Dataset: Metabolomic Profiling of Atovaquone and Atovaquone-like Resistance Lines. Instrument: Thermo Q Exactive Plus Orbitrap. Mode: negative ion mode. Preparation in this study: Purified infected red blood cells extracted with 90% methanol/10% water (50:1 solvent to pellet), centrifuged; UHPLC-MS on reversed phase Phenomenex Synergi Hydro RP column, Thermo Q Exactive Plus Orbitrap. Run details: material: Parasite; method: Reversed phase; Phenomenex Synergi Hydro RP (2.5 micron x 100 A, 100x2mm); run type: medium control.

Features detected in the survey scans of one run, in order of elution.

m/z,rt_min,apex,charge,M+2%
141.055,12.48,4.1e5,-,-
151.061,12.48,3.2e5,-,-
304.160,12.48,2.5e5,-,-
282.207,12.48,1.9e5,1,-
141.092,12.48,1.6e5,-,-
174.113,12.48,1.3e5,-,-
243.208,12.48,1.1e5,-,-
217.108,12.48,1.0e5,-,-
345.276,12.48,1.0e5,-,-
306.158,12.51,1.8e5,-,-
373.115,12.51,9.6e4,-,-
191.073,12.52,1.3e5,-,-
235.119,12.52,8.4e4,-,-
276.199,12.55,1.8e5,-,-
210.150,12.56,1.9e5,-,-
333.232,12.56,1.8e5,-,-
357.276,12.58,9.8e4,1,-
244.192,12.59,3.1e5,1,-
259.203,12.59,8.7e4,-,-
234.135,12.60,1.3e5,-,-
151.061,12.61,3.0e5,-,-
160.025,12.61,1.6e5,-,-
259.130,12.62,8.6e4,-,-
288.099,12.63,8.6e4,-,-
127.040,12.65,1.7e5,-,-
165.019,12.67,9.2e4,-,-
147.066,12.68,3.4e5,1,-
154.015,12.70,6.8e5,1,-
174.077,12.72,1.2e5,-,-
219.077,12.73,9.6e4,-,-
292.096,12.74,4.4e5,1,33
228.124,12.74,8.7e4,-,-
131.035,12.76,2.3e5,-,-
199.059,12.76,1.1e5,-,-
186.077,12.76,9.0e4,-,-
280.132,12.79,4.1e5,-,-
279.058,12.79,3.4e5,1,39
325.084,12.79,1.6e5,-,-
301.040,12.80,9.3e4,-,-
262.129,12.80,9.2e4,-,-
238.085,12.82,3.7e5,1,33
173.045,12.82,2.8e5,-,-
112.040,12.82,2.3e5,-,-
194.043,12.82,1.1e5,-,-
227.090,12.83,2.7e5,1,-
150.056,12.83,2.6e5,-,-
161.045,12.83,1.6e5,-,-
202.109,12.83,1.4e5,-,-
203.046,12.83,1.0e5,-,-
188.093,12.88,1.9e5,-,-
300.099,12.90,2.3e5,1,-
266.153,12.91,2.3e5,1,-
290.197,12.91,1.1e5,-,-
272.140,12.92,9.2e4,-,-
151.061,12.94,3.1e5,-,-
208.075,12.95,2.4e5,1,-
232.119,12.95,1.8e5,-,-
194.989,12.95,1.7e5,-,-
175.061,12.95,1.5e5,-,-
270.088,12.95,8.8e4,-,-
259.130,12.96,1.9e5,1,-
185.082,13.01,3.6e5,-,-
175.025,13.01,1.5e5,-,-
154.087,13.05,3.9e5,1,-
286.239,13.05,1.4e5,-,-
229.200,13.06,2.2e5,-,-
130.051,13.11,2.2e5,-,-
207.015,13.11,1.5e5,-,-
282.129,13.11,1.4e5,-,-
310.200,13.11,1.1e5,-,-
261.088,13.11,8.8e4,-,-
171.066,13.12,3.6e5,1,-
219.124,13.12,2.4e5,1,-
244.155,13.12,1.6e5,1,-
240.124,13.12,1.5e5,1,-
304.177,13.12,1.1e5,-,-
189.040,13.14,1.5e5,-,-
377.294,13.14,9.7e4,-,-
250.121,13.15,4.2e5,-,-
347.086,13.15,1.8e5,1,-
323.042,13.15,1.2e5,-,-
147.030,13.15,1.1e5,-,-
179.020,13.15,1.1e5,-,-
209.030,13.16,1.1e5,-,-
252.119,13.20,1.4e5,-,-
165.056,13.20,1.1e5,-,-
274.166,13.23,4.6e5,1,-
156.103,13.23,3.0e5,-,-
242.213,13.23,2.2e5,-,-
173.036,13.23,1.4e5,-,-
149.009,13.23,1.1e5,-,-
181.098,13.23,9.4e4,-,-
159.939,13.23,8.8e4,-,-
246.038,13.24,1.6e5,-,-
120.045,13.24,1.5e5,-,-
141.056,13.26,4.9e5,1,-
158.082,13.26,1.9e5,-,-
225.074,13.26,1.3e5,-,-
270.171,13.28,9.1e4,-,-
288.182,13.30,1.5e5,-,-
